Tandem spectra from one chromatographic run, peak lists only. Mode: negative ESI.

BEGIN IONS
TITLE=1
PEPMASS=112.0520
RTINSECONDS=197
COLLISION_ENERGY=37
52.225 9
53.259 10
59.151 11
77.238 10
78.548 10
112.052 100
END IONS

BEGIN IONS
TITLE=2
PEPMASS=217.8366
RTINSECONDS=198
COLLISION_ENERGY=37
59.056 7
126.905 61
151.044 8
217.837 100
END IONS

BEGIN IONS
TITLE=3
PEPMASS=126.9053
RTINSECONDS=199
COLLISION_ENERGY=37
126.905 100
END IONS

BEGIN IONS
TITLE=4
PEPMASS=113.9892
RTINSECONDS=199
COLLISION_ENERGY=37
62.765 23
71.235 100
71.239 54
END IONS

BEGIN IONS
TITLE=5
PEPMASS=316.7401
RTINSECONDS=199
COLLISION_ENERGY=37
112.986 100
180.974 5
316.741 2
END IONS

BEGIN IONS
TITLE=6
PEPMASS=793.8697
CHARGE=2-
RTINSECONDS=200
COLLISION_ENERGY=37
51.642 4
112.986 100
113.990 7
180.974 15
239.936 4
248.961 41
249.964 8
313.531 4
316.950 13
317.953 6
384.938 8
385.938 4
440.616 4
512.294 4
END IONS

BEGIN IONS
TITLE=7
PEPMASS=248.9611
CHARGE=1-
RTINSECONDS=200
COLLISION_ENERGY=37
112.986 100
113.989 86
190.141 4
199.768 5
END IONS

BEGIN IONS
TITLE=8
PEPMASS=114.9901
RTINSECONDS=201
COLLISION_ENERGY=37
50.505 74
54.541 65
73.010 100
96.803 68
END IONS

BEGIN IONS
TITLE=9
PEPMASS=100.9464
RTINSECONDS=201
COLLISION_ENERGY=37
63.311 4
84.952 5
100.946 100
END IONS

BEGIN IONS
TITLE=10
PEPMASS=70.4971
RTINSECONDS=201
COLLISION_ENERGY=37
65.468 100
END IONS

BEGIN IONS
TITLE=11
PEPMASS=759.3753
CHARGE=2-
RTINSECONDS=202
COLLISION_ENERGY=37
112.986 100
113.990 3
180.974 9
248.962 36
316.948 17
384.935 7
402.433 2
430.591 2
452.923 4
584.469 2
600.705 2
885.906 2
924.963 3
953.759 2
END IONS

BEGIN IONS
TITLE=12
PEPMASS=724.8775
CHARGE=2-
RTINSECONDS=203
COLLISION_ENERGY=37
71.229 2
71.233 1
112.986 100
180.974 17
248.961 50
316.949 33
384.938 10
452.925 1
END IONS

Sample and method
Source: Mus musculus
MS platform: Thermo Q Exactive Plus Orbitrap
Time: 60 min after glutamine
Genotype: wild type
Material: primary hepatocytes
Treatment: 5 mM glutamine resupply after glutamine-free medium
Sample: chromatography: Other; HILICpak VT50 2D column (150 mm x 2.0 mm, 5 µm particle size, Shodex, Japan)
Data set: GLS2KO vs WT mouse hepatocytes
